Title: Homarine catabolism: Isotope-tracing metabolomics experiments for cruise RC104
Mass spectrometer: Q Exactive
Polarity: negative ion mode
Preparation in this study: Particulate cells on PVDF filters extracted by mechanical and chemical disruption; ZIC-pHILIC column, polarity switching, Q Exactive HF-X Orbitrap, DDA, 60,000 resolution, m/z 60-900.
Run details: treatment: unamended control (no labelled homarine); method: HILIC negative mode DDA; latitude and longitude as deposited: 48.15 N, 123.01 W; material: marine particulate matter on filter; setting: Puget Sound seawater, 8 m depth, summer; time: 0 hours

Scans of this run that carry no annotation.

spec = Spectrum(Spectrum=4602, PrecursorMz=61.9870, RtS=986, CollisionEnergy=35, msms={61.987: 1000, 61.995: 311})

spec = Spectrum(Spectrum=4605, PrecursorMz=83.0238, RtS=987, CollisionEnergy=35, msms={56.000: 8, 65.013: 14, 83.024: 1000})

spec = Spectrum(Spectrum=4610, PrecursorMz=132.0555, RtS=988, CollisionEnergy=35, msms={50.002: 30, 58.029: 38, 64.018: 80, 65.013: 148, 66.016: 28, 67.029: 722, 74.993: 210, 77.013: 33, 81.045: 173, 91.029: 1000, 93.000: 53, 105.045: 375, 130.040: 26, 132.056: 958})

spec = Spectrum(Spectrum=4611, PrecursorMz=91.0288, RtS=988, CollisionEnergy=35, msms={50.002: 230, 59.966: 34, 64.018: 63, 65.013: 39, 74.990: 447, 75.961: 48, 91.029: 1000})

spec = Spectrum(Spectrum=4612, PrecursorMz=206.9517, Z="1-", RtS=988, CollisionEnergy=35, msms={74.993: 11, 132.983: 66, 148.961: 7, 206.952: 1000})

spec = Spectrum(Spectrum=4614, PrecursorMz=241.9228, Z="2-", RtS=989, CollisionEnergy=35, msms={74.993: 492, 75.994: 114, 146.043: 99, 202.954: 221, 215.093: 101, 215.944: 360, 216.444: 187, 228.933: 771, 228.944: 148, 229.434: 284, 229.445: 127, 241.923: 1000, 254.414: 123, 330.915: 113})

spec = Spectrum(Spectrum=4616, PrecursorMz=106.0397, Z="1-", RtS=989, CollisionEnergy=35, msms={64.018: 102, 65.013: 141, 79.029: 8, 106.040: 1000})

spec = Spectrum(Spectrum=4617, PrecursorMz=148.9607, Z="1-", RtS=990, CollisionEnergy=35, msms={65.013: 6, 65.997: 8, 74.993: 608, 75.993: 12, 90.932: 7, 90.970: 9, 106.040: 24, 148.961: 1000})

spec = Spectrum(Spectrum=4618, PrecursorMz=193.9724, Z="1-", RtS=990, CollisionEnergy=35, msms={59.011: 17, 61.987: 64, 78.975: 19, 78.989: 21, 136.939: 70, 189.831: 19, 191.975: 43, 193.972: 1000})

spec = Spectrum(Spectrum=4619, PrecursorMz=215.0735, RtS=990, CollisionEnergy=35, msms={65.957: 108, 66.965: 210, 74.993: 28, 92.049: 30, 93.053: 32, 142.996: 36, 144.000: 48, 144.008: 50, 147.100: 77, 148.961: 222, 149.116: 119, 174.940: 56, 192.951: 41, 215.074: 1000})

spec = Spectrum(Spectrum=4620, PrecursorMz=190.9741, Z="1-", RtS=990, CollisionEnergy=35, msms={74.993: 6, 90.970: 23, 108.055: 5, 132.983: 16, 134.981: 6, 150.958: 22, 164.939: 60, 190.974: 1000})

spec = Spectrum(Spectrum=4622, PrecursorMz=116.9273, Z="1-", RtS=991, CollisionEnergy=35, msms={73.028: 28, 90.008: 46, 99.925: 183, 116.927: 1000})

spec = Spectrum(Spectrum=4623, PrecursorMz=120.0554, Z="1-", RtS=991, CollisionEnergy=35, msms={50.950: 14, 61.987: 26, 65.013: 49, 65.997: 15, 79.029: 40, 93.044: 15, 94.992: 35, 120.056: 1000})

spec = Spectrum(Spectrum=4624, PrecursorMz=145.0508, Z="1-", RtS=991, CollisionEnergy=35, msms={58.892: 31, 60.017: 31, 64.018: 63, 65.013: 78, 77.013: 119, 90.009: 39, 92.061: 30, 100.925: 83, 105.032: 38, 118.040: 1000, 139.013: 35, 145.051: 340})

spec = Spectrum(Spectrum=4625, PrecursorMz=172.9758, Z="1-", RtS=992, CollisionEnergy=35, msms={65.013: 39, 74.993: 503, 90.970: 144, 91.029: 45, 106.040: 26, 119.024: 41, 132.056: 92, 132.983: 1000, 133.984: 31, 146.035: 62, 146.071: 31, 154.947: 70, 154.959: 79, 172.976: 867})

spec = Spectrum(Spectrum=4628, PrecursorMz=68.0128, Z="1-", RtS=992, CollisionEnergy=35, msms={50.002: 351, 65.997: 28, 68.013: 1000})

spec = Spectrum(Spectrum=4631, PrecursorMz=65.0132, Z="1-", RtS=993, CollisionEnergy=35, msms={64.005: 18, 64.969: 11, 65.013: 1000})

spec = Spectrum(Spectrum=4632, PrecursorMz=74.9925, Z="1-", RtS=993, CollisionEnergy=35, msms={59.966: 5, 74.993: 1000})

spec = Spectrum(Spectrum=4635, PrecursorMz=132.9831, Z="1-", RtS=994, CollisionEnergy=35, msms={65.013: 22, 74.993: 81, 82.040: 6, 91.029: 14, 92.024: 6, 92.032: 7, 93.000: 31, 106.040: 18, 132.983: 1000})

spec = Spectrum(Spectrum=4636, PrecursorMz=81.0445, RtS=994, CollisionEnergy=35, msms={63.961: 10, 64.018: 55, 65.013: 163, 79.090: 10, 81.045: 1000})

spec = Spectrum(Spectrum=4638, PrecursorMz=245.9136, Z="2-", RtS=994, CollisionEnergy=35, msms={74.993: 956, 76.990: 158, 219.934: 535, 219.944: 141, 220.434: 152, 228.949: 182, 232.923: 1000, 233.424: 280, 241.441: 260, 241.939: 582, 254.431: 252, 254.929: 281, 255.431: 152, 338.897: 140})

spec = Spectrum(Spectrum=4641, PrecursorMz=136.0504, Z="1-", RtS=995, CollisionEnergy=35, msms={64.018: 90, 65.013: 155, 67.029: 216, 77.013: 90, 93.033: 100, 94.040: 172, 95.024: 184, 96.032: 246, 103.995: 101, 106.040: 261, 109.039: 261, 118.040: 227, 126.992: 78, 136.051: 1000})

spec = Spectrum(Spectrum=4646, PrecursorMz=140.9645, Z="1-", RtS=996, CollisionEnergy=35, msms={63.961: 46, 74.993: 1000, 75.993: 14, 99.055: 18, 114.009: 14, 140.964: 17})

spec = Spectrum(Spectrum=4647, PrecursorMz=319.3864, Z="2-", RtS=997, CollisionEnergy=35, msms={221.176: 415, 245.434: 380, 257.922: 508, 258.423: 448, 258.922: 368, 266.941: 1000, 267.927: 332, 267.941: 407, 271.414: 298, 279.917: 520, 280.916: 383, 292.920: 539, 293.408: 504, 310.932: 333})

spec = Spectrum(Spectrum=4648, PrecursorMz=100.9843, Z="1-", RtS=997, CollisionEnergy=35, msms={56.994: 516, 58.029: 704, 60.992: 155, 74.993: 1000, 78.974: 119, 93.927: 130})

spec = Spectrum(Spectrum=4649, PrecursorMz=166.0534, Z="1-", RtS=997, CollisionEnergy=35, msms={74.993: 36, 79.956: 458, 80.964: 40, 81.044: 24, 82.040: 23, 90.009: 21, 97.040: 18, 122.031: 22, 123.055: 22, 124.051: 35, 136.052: 29, 138.946: 12, 139.051: 20, 166.054: 1000})

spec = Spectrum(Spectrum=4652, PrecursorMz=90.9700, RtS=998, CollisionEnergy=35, msms={50.002: 40, 59.966: 8, 60.919: 7, 62.057: 8, 64.018: 8, 74.990: 97, 90.970: 1000})

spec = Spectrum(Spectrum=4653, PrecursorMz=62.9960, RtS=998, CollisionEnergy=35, msms={62.996: 1000})

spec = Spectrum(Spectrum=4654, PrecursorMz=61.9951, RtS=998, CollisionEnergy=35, msms={60.992: 5, 61.987: 1000, 61.995: 322})

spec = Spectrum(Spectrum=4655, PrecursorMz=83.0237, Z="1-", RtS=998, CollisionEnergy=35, msms={56.000: 5, 65.013: 15, 83.024: 1000})

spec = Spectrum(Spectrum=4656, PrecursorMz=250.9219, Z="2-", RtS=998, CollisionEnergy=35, msms={74.993: 335, 202.947: 420, 210.908: 308, 215.937: 718, 224.943: 1000, 225.443: 379, 228.927: 449, 232.953: 328, 237.904: 343, 237.920: 350, 237.932: 787, 238.433: 347, 268.964: 557, 276.942: 983})

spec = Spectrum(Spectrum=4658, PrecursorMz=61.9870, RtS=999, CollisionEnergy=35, msms={60.992: 6, 61.987: 1000, 61.995: 333})

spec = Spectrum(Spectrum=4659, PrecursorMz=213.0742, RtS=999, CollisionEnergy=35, msms={63.961: 104, 64.969: 215, 65.968: 16, 92.049: 28, 93.053: 36, 136.043: 31, 141.001: 37, 142.004: 46, 147.100: 76, 148.112: 15, 149.115: 117, 156.012: 16, 157.015: 24, 213.078: 1000})

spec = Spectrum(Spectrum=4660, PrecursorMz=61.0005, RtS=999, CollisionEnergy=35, msms={60.992: 1000})

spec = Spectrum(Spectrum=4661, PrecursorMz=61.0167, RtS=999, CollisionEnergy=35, msms={60.992: 1000})

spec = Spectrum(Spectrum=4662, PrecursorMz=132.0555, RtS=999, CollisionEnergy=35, msms={58.029: 30, 64.018: 64, 65.013: 149, 67.029: 616, 74.993: 152, 77.013: 34, 81.045: 266, 90.033: 26, 91.029: 1000, 93.000: 36, 105.045: 333, 106.040: 34, 125.100: 26, 132.056: 935})

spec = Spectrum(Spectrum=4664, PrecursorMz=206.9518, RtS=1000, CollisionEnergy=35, msms={74.993: 13, 132.983: 63, 148.961: 6, 206.952: 1000})

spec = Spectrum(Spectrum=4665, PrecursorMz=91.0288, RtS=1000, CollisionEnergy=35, msms={50.002: 228, 59.966: 37, 64.006: 33, 64.018: 53, 74.990: 461, 91.029: 1000})

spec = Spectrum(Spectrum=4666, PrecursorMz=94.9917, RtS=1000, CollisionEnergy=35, msms={68.013: 11, 76.969: 1000, 94.992: 186})

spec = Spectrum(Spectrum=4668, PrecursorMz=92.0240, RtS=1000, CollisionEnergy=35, msms={50.002: 69, 51.006: 16, 59.070: 10, 64.018: 23, 65.013: 1000, 65.997: 18, 73.091: 13, 75.989: 20, 92.024: 708})

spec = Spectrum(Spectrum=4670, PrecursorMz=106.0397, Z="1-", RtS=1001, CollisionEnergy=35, msms={64.018: 107, 65.013: 144, 79.029: 6, 106.040: 1000})

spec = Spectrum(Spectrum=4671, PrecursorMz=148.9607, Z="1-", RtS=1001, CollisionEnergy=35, msms={59.981: 6, 74.993: 548, 75.993: 13, 76.997: 6, 81.045: 12, 90.970: 8, 106.040: 19, 121.051: 7, 148.961: 1000})

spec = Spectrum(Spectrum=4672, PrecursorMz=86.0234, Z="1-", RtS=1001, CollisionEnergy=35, msms={59.957: 74, 78.983: 75, 79.114: 77, 86.023: 1000})

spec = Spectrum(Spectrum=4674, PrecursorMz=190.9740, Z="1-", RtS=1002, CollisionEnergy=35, msms={74.993: 8, 90.970: 25, 108.056: 8, 132.983: 14, 150.958: 25, 164.939: 66, 190.974: 1000})

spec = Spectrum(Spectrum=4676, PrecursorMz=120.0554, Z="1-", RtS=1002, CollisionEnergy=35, msms={61.987: 22, 65.013: 25, 65.886: 10, 65.997: 13, 66.924: 13, 69.104: 10, 77.013: 14, 79.029: 31, 94.992: 34, 97.082: 10, 105.032: 17, 120.056: 1000})

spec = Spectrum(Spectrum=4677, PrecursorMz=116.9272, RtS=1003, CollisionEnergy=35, msms={73.028: 27, 90.009: 35, 99.925: 210, 116.927: 1000})

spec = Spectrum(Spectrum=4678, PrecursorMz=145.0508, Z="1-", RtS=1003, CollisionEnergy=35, msms={65.013: 68, 77.013: 108, 79.014: 29, 82.959: 33, 90.967: 31, 100.925: 127, 104.024: 39, 117.019: 36, 118.040: 1000, 137.969: 29, 145.051: 474})

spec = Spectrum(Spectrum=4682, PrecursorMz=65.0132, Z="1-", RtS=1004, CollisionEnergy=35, msms={64.005: 20, 64.969: 7, 65.013: 1000})

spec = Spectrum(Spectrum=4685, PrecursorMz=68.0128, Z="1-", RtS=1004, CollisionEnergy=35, msms={50.002: 371, 65.997: 28, 68.013: 1000})

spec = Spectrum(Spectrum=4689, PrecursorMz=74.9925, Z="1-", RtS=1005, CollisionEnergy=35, msms={74.993: 1000})

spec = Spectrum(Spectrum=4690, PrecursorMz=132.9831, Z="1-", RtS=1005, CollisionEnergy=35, msms={65.013: 16, 67.029: 6, 74.993: 95, 82.040: 6, 91.029: 20, 92.024: 6, 92.032: 10, 93.000: 31, 106.040: 20, 132.983: 1000})

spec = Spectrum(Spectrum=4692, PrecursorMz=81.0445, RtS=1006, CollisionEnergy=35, msms={58.948: 7, 64.018: 44, 65.013: 156, 81.045: 1000})

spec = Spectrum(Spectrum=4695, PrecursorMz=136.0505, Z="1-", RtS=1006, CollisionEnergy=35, msms={65.013: 218, 65.997: 134, 67.029: 206, 68.096: 135, 77.013: 148, 78.958: 298, 81.045: 175, 95.024: 239, 96.032: 419, 106.040: 326, 109.040: 294, 118.040: 363, 133.984: 203, 136.051: 1000})

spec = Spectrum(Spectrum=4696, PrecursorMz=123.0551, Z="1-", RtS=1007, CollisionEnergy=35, msms={58.029: 149, 64.018: 88, 65.013: 81, 66.009: 54, 66.929: 51, 79.029: 54, 81.045: 953, 82.029: 304, 83.071: 48, 95.013: 59, 95.060: 52, 96.044: 63, 112.917: 47, 123.055: 1000})

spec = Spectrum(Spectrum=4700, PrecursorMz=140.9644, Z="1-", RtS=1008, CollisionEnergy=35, msms={63.961: 54, 74.993: 1000, 75.993: 19, 140.965: 17})

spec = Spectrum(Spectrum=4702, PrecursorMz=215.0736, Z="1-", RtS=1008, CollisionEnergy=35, msms={65.957: 123, 66.965: 211, 93.053: 37, 132.983: 36, 138.039: 30, 142.996: 40, 144.000: 56, 144.008: 55, 147.100: 81, 148.961: 221, 149.115: 136, 174.940: 62, 192.951: 40, 215.074: 1000})

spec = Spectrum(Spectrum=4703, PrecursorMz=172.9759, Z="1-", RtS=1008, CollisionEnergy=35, msms={65.013: 31, 74.993: 527, 90.970: 153, 91.029: 33, 106.040: 27, 119.024: 34, 132.056: 77, 132.983: 1000, 133.984: 37, 146.035: 50, 146.071: 31, 154.947: 64, 154.959: 129, 172.976: 884})

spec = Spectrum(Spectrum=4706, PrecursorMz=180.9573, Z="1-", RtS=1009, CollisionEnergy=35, msms={63.908: 14, 74.993: 1000, 75.993: 28, 82.040: 29, 93.934: 14, 140.964: 409, 158.975: 155, 180.957: 36})

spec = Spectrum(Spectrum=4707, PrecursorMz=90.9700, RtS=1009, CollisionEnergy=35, msms={50.002: 45, 59.966: 9, 64.018: 8, 74.080: 7, 74.990: 108, 75.993: 8, 90.970: 1000})

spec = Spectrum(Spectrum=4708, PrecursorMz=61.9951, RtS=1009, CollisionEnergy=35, msms={60.992: 5, 61.987: 1000, 61.995: 340})

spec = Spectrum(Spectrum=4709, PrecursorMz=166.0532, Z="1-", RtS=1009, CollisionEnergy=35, msms={74.992: 42, 79.956: 507, 80.964: 62, 81.045: 25, 82.040: 40, 83.024: 14, 96.044: 16, 97.040: 28, 122.032: 18, 124.051: 44, 124.087: 15, 133.976: 13, 139.051: 17, 166.054: 1000})

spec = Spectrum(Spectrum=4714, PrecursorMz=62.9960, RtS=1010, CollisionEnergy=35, msms={60.992: 5, 62.996: 1000})

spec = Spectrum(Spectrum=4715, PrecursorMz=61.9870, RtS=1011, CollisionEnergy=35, msms={60.992: 7, 61.987: 1000, 61.995: 340})

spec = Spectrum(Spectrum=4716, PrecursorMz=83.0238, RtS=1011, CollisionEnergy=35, msms={65.013: 13, 83.024: 1000})

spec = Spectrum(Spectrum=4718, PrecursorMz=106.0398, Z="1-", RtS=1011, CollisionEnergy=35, msms={64.018: 105, 65.013: 149, 79.029: 9, 106.040: 1000})

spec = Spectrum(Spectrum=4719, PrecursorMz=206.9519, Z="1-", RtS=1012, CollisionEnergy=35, msms={74.993: 15, 132.983: 71, 206.952: 1000})

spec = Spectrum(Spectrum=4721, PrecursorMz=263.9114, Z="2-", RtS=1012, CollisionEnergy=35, msms={215.937: 685, 224.942: 997, 225.442: 420, 228.927: 281, 237.932: 938, 238.433: 314, 250.412: 261, 250.908: 393, 250.923: 1000, 251.423: 330, 259.428: 232, 259.927: 582, 260.428: 296, 263.912: 324})

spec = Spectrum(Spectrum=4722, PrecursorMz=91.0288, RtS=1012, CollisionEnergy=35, msms={50.002: 299, 60.072: 23, 64.018: 77, 74.990: 375, 91.029: 1000})

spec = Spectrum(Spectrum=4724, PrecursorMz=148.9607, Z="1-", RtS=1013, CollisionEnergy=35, msms={65.997: 7, 67.029: 7, 74.993: 572, 75.993: 14, 81.045: 6, 90.970: 7, 99.010: 6, 106.040: 17, 148.961: 1000})

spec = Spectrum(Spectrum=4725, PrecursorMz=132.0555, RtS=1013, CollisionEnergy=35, msms={50.002: 42, 64.018: 74, 65.013: 127, 67.029: 654, 74.990: 46, 74.992: 272, 77.013: 43, 81.045: 211, 91.029: 1000, 93.000: 75, 105.045: 345, 128.842: 32, 132.056: 881})

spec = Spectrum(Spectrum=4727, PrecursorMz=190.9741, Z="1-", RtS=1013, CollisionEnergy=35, msms={74.993: 6, 90.970: 28, 132.983: 18, 134.981: 6, 150.958: 24, 164.939: 59, 172.964: 7, 190.974: 1000})

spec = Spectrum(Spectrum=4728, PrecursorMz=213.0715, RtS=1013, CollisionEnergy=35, msms={63.961: 499, 64.969: 1000, 65.968: 75, 92.049: 154, 93.053: 170, 136.043: 144, 137.046: 84, 141.001: 168, 142.004: 244, 147.100: 381, 148.112: 80, 149.116: 563, 156.012: 79, 157.015: 118})

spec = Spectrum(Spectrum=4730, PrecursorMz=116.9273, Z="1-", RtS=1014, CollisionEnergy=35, msms={59.013: 7, 73.028: 25, 76.990: 6, 90.008: 52, 99.925: 211, 116.927: 1000})

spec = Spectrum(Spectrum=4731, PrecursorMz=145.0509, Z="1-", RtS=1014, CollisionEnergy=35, msms={64.018: 51, 65.013: 64, 76.983: 33, 77.013: 118, 83.049: 27, 100.925: 106, 104.024: 66, 117.044: 34, 118.040: 1000, 125.995: 25, 132.032: 29, 145.051: 503})

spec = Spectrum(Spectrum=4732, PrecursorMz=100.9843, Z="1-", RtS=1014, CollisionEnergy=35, msms={56.995: 475, 58.029: 345, 60.992: 165, 64.029: 95, 74.993: 1000, 79.004: 109})

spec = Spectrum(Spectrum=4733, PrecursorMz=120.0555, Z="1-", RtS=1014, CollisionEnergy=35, msms={61.987: 19, 63.978: 10, 65.013: 44, 72.896: 11, 79.029: 32, 79.046: 11, 79.099: 11, 93.008: 15, 94.992: 34, 120.056: 1000})

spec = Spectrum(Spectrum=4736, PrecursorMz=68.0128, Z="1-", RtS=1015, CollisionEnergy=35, msms={50.002: 359, 65.997: 30, 68.013: 1000})

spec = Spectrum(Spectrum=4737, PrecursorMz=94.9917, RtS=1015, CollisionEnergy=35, msms={68.013: 11, 76.969: 1000, 94.992: 227})

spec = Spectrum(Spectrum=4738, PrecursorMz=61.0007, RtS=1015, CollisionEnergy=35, msms={60.992: 1000})

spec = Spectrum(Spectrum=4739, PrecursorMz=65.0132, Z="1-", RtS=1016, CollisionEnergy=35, msms={64.005: 23, 64.969: 6, 65.013: 1000})

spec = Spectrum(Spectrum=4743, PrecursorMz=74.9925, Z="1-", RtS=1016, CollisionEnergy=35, msms={74.993: 1000})

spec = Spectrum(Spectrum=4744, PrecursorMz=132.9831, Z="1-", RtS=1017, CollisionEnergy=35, msms={65.013: 19, 67.029: 6, 74.993: 86, 82.040: 6, 91.029: 17, 93.000: 30, 106.040: 14, 132.983: 1000})

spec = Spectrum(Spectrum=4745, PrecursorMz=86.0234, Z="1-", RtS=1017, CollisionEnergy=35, msms={66.885: 74, 82.965: 67, 86.023: 1000})

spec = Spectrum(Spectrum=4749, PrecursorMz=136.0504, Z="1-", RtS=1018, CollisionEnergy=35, msms={65.013: 124, 67.029: 378, 69.016: 118, 72.960: 131, 78.958: 127, 93.045: 186, 94.040: 160, 95.024: 178, 96.032: 317, 106.040: 277, 109.039: 440, 118.040: 325, 136.051: 1000})

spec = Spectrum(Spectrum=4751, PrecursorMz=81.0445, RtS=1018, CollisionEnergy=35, msms={64.018: 50, 65.013: 192, 78.975: 9, 81.045: 1000})

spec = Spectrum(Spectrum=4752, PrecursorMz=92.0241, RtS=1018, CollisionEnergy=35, msms={50.002: 59, 51.006: 20, 65.013: 1000, 75.989: 22, 85.084: 16, 92.024: 640})

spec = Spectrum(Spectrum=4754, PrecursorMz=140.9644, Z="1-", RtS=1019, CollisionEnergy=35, msms={63.961: 56, 74.993: 1000, 75.993: 11, 140.964: 15})

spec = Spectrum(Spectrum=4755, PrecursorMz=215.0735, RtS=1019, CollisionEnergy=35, msms={65.957: 109, 66.965: 226, 74.992: 31, 93.053: 31, 132.983: 27, 142.996: 39, 144.000: 51, 144.008: 48, 147.100: 94, 148.961: 208, 149.115: 143, 174.940: 56, 192.951: 40, 215.073: 1000})

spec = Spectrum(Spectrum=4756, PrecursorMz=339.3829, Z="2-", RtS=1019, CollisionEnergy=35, msms={217.754: 703, 265.430: 292, 272.924: 810, 277.918: 282, 278.419: 441, 290.910: 287, 291.409: 390, 291.908: 497, 302.021: 321, 303.900: 333, 304.398: 651, 304.897: 401, 312.919: 1000, 313.916: 290})

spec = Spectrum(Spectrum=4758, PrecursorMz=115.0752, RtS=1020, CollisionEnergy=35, msms={71.049: 186, 73.039: 150, 74.993: 450, 79.046: 46, 86.929: 44, 89.013: 55, 90.949: 38, 97.930: 162, 115.075: 1000})

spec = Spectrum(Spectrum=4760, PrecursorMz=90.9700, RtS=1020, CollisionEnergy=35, msms={50.002: 67, 59.966: 9, 62.037: 10, 62.039: 8, 70.064: 7, 74.990: 91, 90.970: 1000})
